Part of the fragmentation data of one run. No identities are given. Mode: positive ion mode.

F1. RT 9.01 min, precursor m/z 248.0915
96.961=2|105.033=8|109.101=2|114.091=5|115.054=2|117.070=1|118.078=13|129.070=2
131.085=2|142.041=6|147.080=5|158.962=2|160.125=2|161.096=46|170.044=2|171.043=2
176.119=2|187.076=2|230.081=100|231.065=20|231.085=6|248.091=38

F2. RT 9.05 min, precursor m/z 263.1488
55.054=22|58.050=4|67.054=17|69.033=4|69.070=6|79.054=10|81.069=7|83.085=17
97.101=78|107.085=28|109.101=9|125.096=100|135.080=6|153.091=7|166.077=4|171.101=72
189.112=5|227.127=81|229.144=7|245.139=22

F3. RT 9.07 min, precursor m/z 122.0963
56.965=38|61.007=85|70.013=100|70.980=2|77.020=6|79.018=33|79.054=2|81.070=3
86.026=5|88.023=3|95.049=2|122.096=12

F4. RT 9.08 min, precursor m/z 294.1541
51.926=1|65.914=1|80.042=2|91.055=2|91.906=2|101.060=2|105.018=3|109.100=2
111.008=3|115.039=24|124.046=2|129.018=24|133.050=3|139.003=2|157.049=100|158.053=3
171.138=2|248.091=2

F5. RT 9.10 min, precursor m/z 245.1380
55.054=30|67.054=8|69.033=7|79.054=8|81.070=7|83.085=20|91.054=7|93.069=5
96.961=5|97.101=70|107.085=21|109.101=5|125.023=30|125.096=100|130.966=8|135.081=7
153.091=8|171.101=60|189.111=5|218.964=4|227.129=34|245.137=31

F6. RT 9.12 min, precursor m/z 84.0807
55.054=22|56.050=42|84.081=100

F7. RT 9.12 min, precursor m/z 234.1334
72.937=2|83.049=11|95.086=2|99.960=2|100.112=8|101.060=6|105.034=3|111.044=29
129.054=2|144.995=2|155.070=48|157.103=2|173.081=66|174.085=2|179.108=2|189.021=4
193.130=2|193.928=2|199.097=7|207.032=2|217.107=100|218.111=9

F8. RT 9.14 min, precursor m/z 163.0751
55.054=14|57.070=32|73.028=4|73.065=4|79.054=4|81.069=4|82.014=18|83.085=4
84.960=14|89.060=46|91.054=13|105.033=100|105.135=3|107.070=4|117.069=4|121.064=14
121.957=5|122.962=3|131.049=4|135.044=22|145.065=20|163.075=64

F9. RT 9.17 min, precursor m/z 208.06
59.049=10|69.033=1|73.065=13|84.960=100|125.986=26|208.060=13

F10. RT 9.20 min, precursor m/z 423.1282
62.017=2|70.007=2|137.084=2|167.071=6|207.065=4|231.065=12|233.044=38|233.065=2
249.075=61|273.074=13|288.053=2|291.086=100|292.089=4

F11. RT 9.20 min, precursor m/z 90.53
56.965=100|65.039=14|70.012=12|72.081=50

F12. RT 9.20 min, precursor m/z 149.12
59.049=58|60.053=2|65.038=4|73.012=2|73.065=100|74.068=2|82.017=4|87.028=6
93.033=5|93.070=1|96.033=13|104.009=6|105.033=6|105.038=5|121.028=32|121.064=1
122.019=2|122.031=2|130.966=4|131.049=2|132.003=11|145.017=4

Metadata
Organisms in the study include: Bacteria, Fungi
Instrument: Q Exactive Plus
Material: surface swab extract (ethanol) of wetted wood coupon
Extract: ethanol swab extract
Method: reverse phase LC-MS/MS, Q Exactive Plus
Title: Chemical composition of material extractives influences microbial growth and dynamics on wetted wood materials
